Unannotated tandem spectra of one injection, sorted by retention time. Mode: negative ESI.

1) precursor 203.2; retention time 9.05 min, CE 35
114.2(7)
116.3(37)
118.3(6)
120.3(3)
122.4(8)
125.8(3)
138.4(7)
140.4(6)
144.4(6)
154.3(37)
156.7(8)
158.5(28)
160.8(3)
162.2(23)
174.4(6)
182.4(100)
184.8(38)
203.2(30)

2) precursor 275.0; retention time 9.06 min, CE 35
126.0(8)
140.1(3)
146.1(4)
158.5(8)
160.2(20)
162.1(3)
166.1(5)
170.5(22)
171.2(6)
180.5(8)
184.2(4)
186.4(23)
187.1(6)
190.4(8)
194.3(27)
206.4(9)
208.0(10)
210.5(30)
214.3(39)
226.4(14)
230.2(10)
230.7(8)
232.4(76)
234.5(30)
254.4(100)
256.5(35)

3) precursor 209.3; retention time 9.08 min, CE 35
104.3(22)
110.1(3)
120.2(22)
124.3(54)
140.2(9)
142.2(12)
144.3(100)
148.5(9)
149.2(2)
152.3(10)
154.4(11)
160.3(23)
164.3(24)
168.4(50)
171.9(3)
180.3(62)
188.4(35)
190.3(16)
209.5(15)

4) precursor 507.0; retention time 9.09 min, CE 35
254.2(19)
298.5(12)
302.5(43)
312.2(12)
314.3(23)
316.6(14)
320.5(15)
322.3(35)
330.5(15)
336.5(12)
338.6(18)
340.4(15)
342.4(49)
346.5(12)
352.4(13)
354.3(20)
356.4(19)
358.4(53)
360.5(27)
362.4(35)
363.8(12)
366.4(34)
382.4(29)
386.5(18)
392.0(13)
400.5(15)
402.5(52)
406.3(50)
417.9(14)
426.4(27)
438.4(19)
442.4(12)
446.4(66)
460.8(70)
466.4(76)
486.4(100)

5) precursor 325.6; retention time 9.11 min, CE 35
136.2(1)
172.3(6)
180.5(3)
199.5(3)
211.1(1)
215.3(3)
228.9(1)
241.5(8)
244.1(1)
245.3(9)
257.2(1)
265.5(5)
285.4(5)
304.7(5)
305.6(18)
306.6(2)
307.3(1)
325.5(100)

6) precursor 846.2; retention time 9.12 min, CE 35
190.4(50)
297.6(29)
352.4(43)
353.4(61)
372.4(93)
404.4(29)
405.6(43)
411.5(29)
412.2(43)
448.4(36)
460.6(29)
469.6(32)
470.6(36)
490.5(29)
492.5(32)
495.6(43)
498.4(54)
502.4(46)
507.6(100)
509.6(86)
517.2(32)
535.6(50)
544.5(29)
560.4(54)
583.8(43)
591.7(29)
595.8(32)
629.6(29)
655.5(36)
661.3(29)
663.0(54)
785.9(89)
825.8(50)
829.0(43)
845.9(64)
846.6(46)

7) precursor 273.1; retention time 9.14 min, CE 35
116.2(12)
148.4(16)
149.2(11)
154.3(22)
160.0(4)
160.4(12)
166.0(2)
168.3(100)
170.5(57)
174.0(10)
186.4(25)
190.5(17)
192.6(14)
204.3(16)
208.1(19)
212.4(56)
224.3(10)
228.6(59)
229.3(4)
232.4(96)
233.1(10)
244.4(11)
244.9(4)
252.4(64)
273.3(9)

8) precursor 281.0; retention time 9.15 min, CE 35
156.3(19)
176.2(12)
178.3(10)
192.5(24)
194.3(14)
196.3(50)
198.5(14)
216.4(31)
220.4(74)
222.5(17)
232.3(28)
236.4(9)
240.5(69)
244.2(17)
252.5(12)
260.5(100)
262.9(8)

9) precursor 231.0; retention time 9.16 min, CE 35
116.4(7)
128.4(9)
140.5(18)
142.3(7)
144.8(13)
150.2(8)
156.4(9)
160.6(13)
168.3(12)
170.6(21)
182.3(18)
184.4(17)
190.4(30)
191.0(7)
194.2(2)
202.3(13)
210.4(100)

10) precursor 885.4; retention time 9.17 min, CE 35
302.7(35)
304.4(2)
305.1(4)
314.5(7)
416.5(13)
417.7(4)
418.6(46)
438.6(2)
502.6(2)
546.4(1)
574.4(1)
580.8(21)
584.7(3)
598.9(10)
632.6(1)
704.7(2)
744.8(1)
751.7(1)
844.8(1)
864.9(3)
885.2(100)

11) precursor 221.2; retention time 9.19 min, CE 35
132.4(10)
136.3(31)
150.2(9)
154.3(69)
154.8(5)
156.3(100)
160.3(32)
174.3(37)
174.9(6)
176.5(64)
180.3(31)
192.2(14)
200.3(43)
202.3(7)
221.5(7)

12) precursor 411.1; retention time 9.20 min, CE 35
178.2(6)
182.2(5)
198.4(5)
216.2(6)
220.3(15)
236.8(7)
246.3(12)
248.4(9)
262.5(13)
266.3(12)
278.6(6)
282.4(9)
285.8(8)
302.5(25)
304.6(16)
306.4(45)
307.4(5)
310.4(27)
311.6(5)
314.3(8)
322.5(15)
324.3(9)
326.4(22)
328.3(8)
330.5(49)
332.5(5)
340.4(9)
344.5(7)
346.4(5)
348.8(7)
350.4(72)
352.3(5)
362.4(13)
366.6(6)
370.4(65)
390.4(100)

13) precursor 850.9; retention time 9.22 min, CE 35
130.1(70)
305.3(37)
308.6(37)
314.4(42)
332.4(32)
346.3(38)
354.5(89)
362.6(29)
380.4(26)
392.4(41)
422.4(33)
444.4(51)
446.5(51)
452.5(33)
460.5(33)
486.3(47)
489.0(49)
498.5(42)
500.6(100)
544.7(26)
546.8(48)
556.7(34)
562.7(26)
566.6(38)
584.7(38)
590.6(36)
606.6(34)
620.6(30)
624.7(38)
646.6(49)
664.6(49)
684.8(29)
726.5(29)
730.6(38)
810.8(69)
850.8(45)

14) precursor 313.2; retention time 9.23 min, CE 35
138.4(17)
164.3(18)
178.4(22)
180.4(26)
184.5(18)
188.3(35)
194.2(2)
194.9(18)
204.4(17)
206.7(28)
208.4(37)
214.2(5)
220.2(18)
224.2(12)
226.2(12)
227.0(10)
228.1(32)
228.5(37)
232.1(9)
232.8(11)
242.9(6)
244.4(14)
248.3(17)
250.7(12)
252.2(3)
253.0(8)
264.1(5)
266.3(2)
268.5(41)
272.5(67)
284.3(9)
292.5(100)
294.2(26)
294.9(2)
297.2(3)
313.4(39)

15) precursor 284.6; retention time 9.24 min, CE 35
123.8(9)
154.3(9)
160.3(3)
178.4(8)
180.4(26)
183.0(15)
200.3(17)
204.6(3)
210.8(7)
216.4(6)
220.4(9)
222.6(7)
223.4(10)
224.4(9)
238.5(12)
244.3(20)
244.7(9)
264.4(16)
266.2(2)
284.5(100)

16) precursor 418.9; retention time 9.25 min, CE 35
171.5(37)
172.0(11)
199.4(65)
210.6(12)
228.6(18)
254.3(35)
257.9(18)
266.6(24)
268.5(10)
270.2(9)
274.1(8)
282.3(8)
286.2(8)
294.4(25)
298.4(39)
305.0(5)
310.4(27)
312.3(12)
314.5(59)
316.4(18)
318.3(21)
319.2(6)
320.4(12)
332.4(12)
334.4(21)
338.3(52)
350.6(10)
352.3(15)
354.5(20)
358.4(83)
359.5(14)
370.4(12)
374.4(7)
376.4(6)
378.3(90)
398.5(100)

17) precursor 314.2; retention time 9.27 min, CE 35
112.3(22)
139.1(2)
163.0(3)
169.5(5)
170.5(6)
181.3(10)
209.3(7)
225.4(49)
227.6(11)
228.4(5)
229.3(23)
233.6(12)
245.2(7)
249.4(7)
253.3(6)
254.9(6)
267.4(100)
269.5(15)
273.5(48)
293.4(16)
296.4(5)

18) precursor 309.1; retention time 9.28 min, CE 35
130.5(6)
140.2(6)
154.2(6)
156.1(4)
168.8(6)
176.5(9)
200.5(6)
202.2(3)
204.3(100)
206.1(8)
208.1(7)
208.6(9)
220.4(5)
222.3(6)
223.8(8)
224.5(35)
226.6(6)
229.9(5)
240.1(2)
244.4(10)
248.3(35)
260.3(9)
264.4(10)
268.5(30)
288.4(37)

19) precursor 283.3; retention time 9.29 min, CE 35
194.2(63)
242.3(100)
262.1(95)

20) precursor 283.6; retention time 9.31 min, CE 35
282.6(100)
283.7(9)

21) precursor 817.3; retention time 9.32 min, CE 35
304.4(47)
306.8(47)
310.4(76)
311.5(38)
312.4(48)
330.7(45)
334.8(36)
340.4(74)
342.7(39)
344.7(35)
345.6(42)
367.2(36)
370.4(58)
376.5(48)
380.4(55)
390.4(44)
392.3(41)
444.5(83)
480.2(56)
492.8(44)
520.9(53)
535.5(59)
548.6(65)
566.7(70)
572.6(38)
594.5(36)
630.6(47)
632.6(65)
642.7(42)
652.8(71)
656.8(59)
716.8(71)
736.6(70)
757.0(80)
796.8(36)
817.2(100)

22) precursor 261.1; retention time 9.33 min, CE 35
136.3(6)
154.3(100)
156.4(5)
176.3(2)
196.4(19)
200.5(5)
214.5(59)
220.2(4)
240.4(3)

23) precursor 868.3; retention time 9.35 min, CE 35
168.2(45)
178.4(39)
282.5(97)
298.5(91)
302.5(39)
304.5(39)
307.1(61)
311.7(76)
334.8(82)
336.6(36)
338.5(73)
340.6(100)
344.3(85)
369.2(67)
408.2(82)
412.5(73)
414.8(30)
417.6(30)
419.1(45)
421.9(39)
450.1(33)
458.4(30)
461.6(30)
472.6(55)
480.3(58)
493.5(85)
495.5(36)
522.7(30)
526.7(97)
557.4(42)
595.8(30)
617.7(39)
653.6(36)
663.8(45)
667.6(52)
787.8(39)

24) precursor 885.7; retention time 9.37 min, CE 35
152.6(3)
222.4(9)
240.3(3)
282.5(9)
282.8(3)
302.6(82)
303.6(5)
314.5(10)
416.6(3)
416.9(16)
418.7(100)
436.5(7)
438.5(15)
580.8(24)
598.9(11)
600.7(9)

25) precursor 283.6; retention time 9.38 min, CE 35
226.1(5)
244.1(3)
283.6(100)

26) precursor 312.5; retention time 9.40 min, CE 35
160.1(7)
183.0(7)
184.6(7)
188.5(5)
208.4(14)
226.2(3)
227.6(5)
228.6(5)
232.5(4)
240.7(3)
244.2(2)
244.6(24)
248.3(6)
252.4(7)
263.5(5)
265.5(5)
268.7(6)
272.3(18)
284.7(3)
291.9(6)
292.4(19)
294.1(4)
312.5(100)

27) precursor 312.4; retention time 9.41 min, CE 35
187.4(28)
198.2(11)
206.4(28)
224.2(27)
244.3(14)
251.9(27)
264.0(19)
265.7(13)
272.2(35)
292.4(100)

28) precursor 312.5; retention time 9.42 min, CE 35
136.4(4)
144.4(3)
154.3(4)
164.3(7)
188.4(10)
212.4(10)
222.5(6)
224.0(3)
224.4(6)
226.2(5)
228.5(9)
244.4(7)
252.5(16)
263.4(7)
263.9(3)
267.8(6)
272.3(13)
272.7(6)
292.2(16)
293.2(3)
312.5(100)

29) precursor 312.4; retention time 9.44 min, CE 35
116.1(12)
119.3(8)
123.2(10)
138.3(8)
140.2(12)
142.1(10)
149.9(22)
164.3(8)
172.2(4)
178.6(8)
180.6(10)
182.2(22)
184.3(8)
205.4(9)
222.6(16)
224.4(35)
240.3(4)
248.5(16)
252.4(25)
263.6(22)
264.6(23)
266.5(22)
272.3(45)
274.2(15)
276.3(33)
277.6(12)
312.5(100)

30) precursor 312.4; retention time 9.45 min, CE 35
188.5(9)
263.3(6)
276.1(11)
292.3(5)
312.6(100)

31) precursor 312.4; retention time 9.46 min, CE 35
134.1(11)
148.1(5)
190.2(5)
202.8(40)
208.3(41)
231.8(21)
243.2(10)
251.2(15)
252.1(17)
262.9(5)
263.8(96)
267.6(35)
271.3(30)
272.2(79)
276.1(100)
284.2(6)
292.3(54)
293.7(6)

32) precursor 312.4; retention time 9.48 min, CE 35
138.4(57)
143.1(7)
180.8(6)
198.2(6)
221.1(5)
226.3(7)
228.1(6)
230.1(18)
232.3(17)
242.3(5)
244.2(15)
248.3(17)
252.3(7)
263.6(41)
264.3(8)
267.8(10)
270.9(9)
272.2(56)
283.9(9)
292.4(100)
293.0(14)
294.3(25)

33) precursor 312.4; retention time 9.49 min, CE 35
124.1(70)
180.1(30)
224.2(30)
232.2(28)
263.8(100)
272.6(61)
276.0(33)
276.8(54)
292.1(83)
292.6(78)

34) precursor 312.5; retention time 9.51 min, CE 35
208.4(57)
232.2(26)
244.7(15)
263.7(12)
272.5(100)
276.3(32)
292.3(78)
293.9(13)

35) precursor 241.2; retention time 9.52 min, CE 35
116.3(39)
117.1(8)
130.4(12)
132.4(100)
150.2(3)
153.1(3)
154.3(28)
156.3(13)
157.3(16)
158.3(8)
177.1(9)
180.6(11)
192.4(21)
193.8(5)
195.0(4)
196.5(54)
200.4(21)
212.3(11)
220.3(44)
222.5(24)
241.4(10)

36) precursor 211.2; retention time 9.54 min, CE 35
104.1(6)
122.3(11)
136.3(100)
138.2(15)
140.3(14)
142.3(29)
146.3(30)
150.9(4)
155.4(22)
156.3(10)
162.2(13)
165.1(2)
166.4(96)
170.4(58)
172.3(13)
174.2(9)
182.4(22)
190.4(56)
192.4(10)

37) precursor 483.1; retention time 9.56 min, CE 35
154.4(15)
298.4(29)
300.4(23)
302.3(13)
306.4(11)
308.3(9)
310.4(34)
311.3(11)
314.4(10)
316.5(10)
318.4(100)
322.5(29)
334.4(15)
338.4(68)
340.4(13)
342.4(21)
354.4(17)
356.5(22)
358.5(63)
360.5(9)
362.5(42)
374.4(9)
376.4(48)
378.4(25)
380.6(24)
382.4(47)
394.4(18)
402.4(39)
414.4(21)
416.4(11)
418.3(15)
422.5(43)
434.3(10)
436.8(34)
442.5(71)
462.4(40)

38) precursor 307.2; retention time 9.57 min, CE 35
120.0(3)
132.2(13)
152.7(17)
162.2(2)
172.1(2)
174.3(24)
178.7(20)
182.3(38)
192.5(13)
196.2(7)
198.4(15)
201.0(9)
202.3(32)
220.4(19)
222.6(18)
234.2(12)
238.4(29)
242.4(55)
243.7(11)
246.4(20)
260.0(3)
266.4(100)
286.1(21)
286.4(16)
288.3(4)

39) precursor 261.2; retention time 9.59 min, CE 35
142.2(3)
146.1(3)
154.2(24)
155.5(4)
156.4(5)
178.3(3)
196.5(6)
213.5(12)
214.6(100)
220.2(4)
240.4(11)

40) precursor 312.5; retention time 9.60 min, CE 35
116.0(6)
138.5(8)
146.0(3)
168.8(3)
176.4(7)
180.4(11)
188.4(9)
200.7(11)
208.4(6)
212.1(4)
216.1(2)
224.4(3)
226.1(2)
228.4(13)
232.6(5)
234.2(2)
248.5(4)
252.4(12)
264.7(9)
272.4(12)
276.1(6)
292.3(20)
294.4(7)
312.5(100)

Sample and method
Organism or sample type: Mus musculus
Instrument: ABI Sciex 5500 QTrap
Preparation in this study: Lens homogenized in PBS, chloroform/methanol extraction with NaCl phase separation, dried organic phase reconstituted in chloroform/methanol; reversed-phase C18 LC, negative mode on ABI Sciex 5500 QTrap (EMS with IDA, precursor scans).
Material: embryonic eye lens
Method: EMS with IDA, negative mode, C18
Genotype: wild type
Time: embryonic day 18.5
Run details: chromatography: Reversed phase; Thermo Accucore C18 (100 x 4.6mm, 2um)
Title: Deficiency in glutathione peroxidase 4 (GPX4) results in abnormal lens development and newborn cataract
